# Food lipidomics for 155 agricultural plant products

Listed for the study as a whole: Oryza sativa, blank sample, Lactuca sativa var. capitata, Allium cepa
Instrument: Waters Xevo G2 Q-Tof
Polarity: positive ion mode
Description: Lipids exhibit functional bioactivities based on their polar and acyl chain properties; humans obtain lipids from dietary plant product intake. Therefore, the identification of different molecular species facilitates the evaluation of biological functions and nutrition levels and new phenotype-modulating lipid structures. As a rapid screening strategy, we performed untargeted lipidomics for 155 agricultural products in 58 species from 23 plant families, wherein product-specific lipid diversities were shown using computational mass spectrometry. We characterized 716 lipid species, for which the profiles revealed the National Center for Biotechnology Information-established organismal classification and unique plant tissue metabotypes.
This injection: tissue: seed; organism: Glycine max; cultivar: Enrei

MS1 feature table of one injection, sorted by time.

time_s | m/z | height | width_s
670 | 951.872 | 7.1e2 | 5
670 | 690.489 | 6.1e2 | 10
671 | 1128.059 | 2.2e3 | 10
671 | 1033.943 | 1.5e3 | 11
671 | 103.114 | 8.0e2 | 13
673 | 1045.956 | 8.4e2 | 7
673 | 1064.955 | 6.4e2 | 8
673 | 1076.972 | 6.4e2 | 13
673 | 171.153 | 6.0e2 | 12
673 | 1092.993 | 5.9e2 | 6
673 | 716.518 | 5.8e2 | 15
674 | 989.100 | 7.6e2 | 7
674 | 877.814 | 7.5e2 | 9
675 | 1017.959 | 1.8e3 | 12
675 | 1105.012 | 1.8e3 | 9
675 | 1059.959 | 1.7e3 | 10
675 | 251.182 | 1.2e3 | 17
675 | 1018.947 | 1.0e3 | 10
675 | 1120.004 | 8.0e2 | 6
675 | 1119.032 | 7.2e2 | 10
676 | 1026.937 | 2.0e3 | 7
676 | 898.776 | 1.9e3 | 8
676 | 1058.970 | 1.8e3 | 10
676 | 1060.949 | 8.6e2 | 9
678 | 901.800 | 1.8e3 | 7
678 | 872.773 | 9.9e2 | 15
678 | 164.958 | 6.4e2 | 15
679 | 157.087 | 6.2e2 | 23
679 | 139.122 | 6.8e2 | 5
679 | 978.902 | 6.2e2 | 6
680 | 429.377 | 1.6e3 | 4
680 | 237.170 | 5.7e2 | 4
680 | 876.787 | 1.1e3 | 23
680 | 429.370 | 9.1e2 | 18
680 | 1035.855 | 7.0e2 | 2
681 | 427.377 | 1.6e3 | 84
681 | 444.409 | 6.3e2 | 7
682 | 904.810 | 1.1e3 | 6
683 | 190.956 | 1.2e3 | 4
683 | 1084.992 | 7.6e2 | 6
683 | 1028.949 | 6.9e2 | 6
685 | 1042.967 | 6.9e2 | 7
685 | 167.110 | 6.1e2 | 6
686 | 1056.981 | 1.8e3 | 9
686 | 1057.968 | 1.2e3 | 5
686 | 420.317 | 1.5e3 | 10
686 | 1056.946 | 1.4e3 | 6
686 | 1020.925 | 1.1e3 | 5
686 | 155.106 | 5.6e2 | 13
686 | 119.089 | 5.5e2 | 5
687 | 1035.870 | 1.2e3 | 6
687 | 211.136 | 6.2e2 | 10
687 | 229.146 | 5.7e2 | 15
687 | 157.092 | 5.6e2 | 7
688 | 227.129 | 9.2e2 | 16
689 | 982.871 | 6.8e2 | 8
689 | 997.851 | 6.6e2 | 7
690 | 897.777 | 8.5e2 | 10
691 | 190.958 | 1.6e3 | 29
691 | 193.140 | 8.9e2 | 10
691 | 371.308 | 8.8e2 | 5
691 | 253.145 | 7.9e2 | 6
691 | 981.873 | 1.4e3 | 5
691 | 1046.978 | 8.9e2 | 4
691 | 101.061 | 7.8e2 | 5
691 | 157.087 | 6.1e2 | 6
692 | 1073.961 | 6.2e2 | 5
692 | 169.124 | 6.2e2 | 3
693 | 1045.986 | 5.9e2 | 6
693 | 902.805 | 2.0e3 | 10
693 | 1044.966 | 1.9e3 | 6
693 | 874.779 | 1.8e3 | 3
693 | 872.768 | 1.4e3 | 8
693 | 897.765 | 1.4e3 | 12
693 | 894.743 | 7.9e2 | 2
693 | 237.173 | 6.5e2 | 11
694 | 399.344 | 1.2e3 | 37
694 | 1030.983 | 1.1e3 | 5
694 | 205.086 | 6.3e2 | 9
694 | 1119.029 | 5.6e2 | 4
694 | 1030.947 | 5.6e2 | 5
694 | 251.182 | 1.7e3 | 5
694 | 227.126 | 1.2e3 | 6
694 | 901.788 | 1.0e3 | 13
694 | 309.228 | 6.7e2 | 7
695 | 171.150 | 1.1e3 | 22
695 | 1023.867 | 1.0e3 | 8
695 | 167.106 | 7.3e2 | 3
696 | 169.087 | 1.2e3 | 22
696 | 171.152 | 8.1e2 | 8
696 | 1041.961 | 8.1e2 | 5
696 | 103.112 | 1.4e3 | 14
697 | 183.101 | 8.2e2 | 19
697 | 444.393 | 5.5e2 | 4
697 | 193.145 | 9.9e2 | 8
698 | 279.088 | 7.1e2 | 2
698 | 399.338 | 9.0e2 | 3
699 | 873.759 | 9.2e2 | 4
699 | 690.505 | 5.9e2 | 4
699 | 211.131 | 6.4e2 | 3
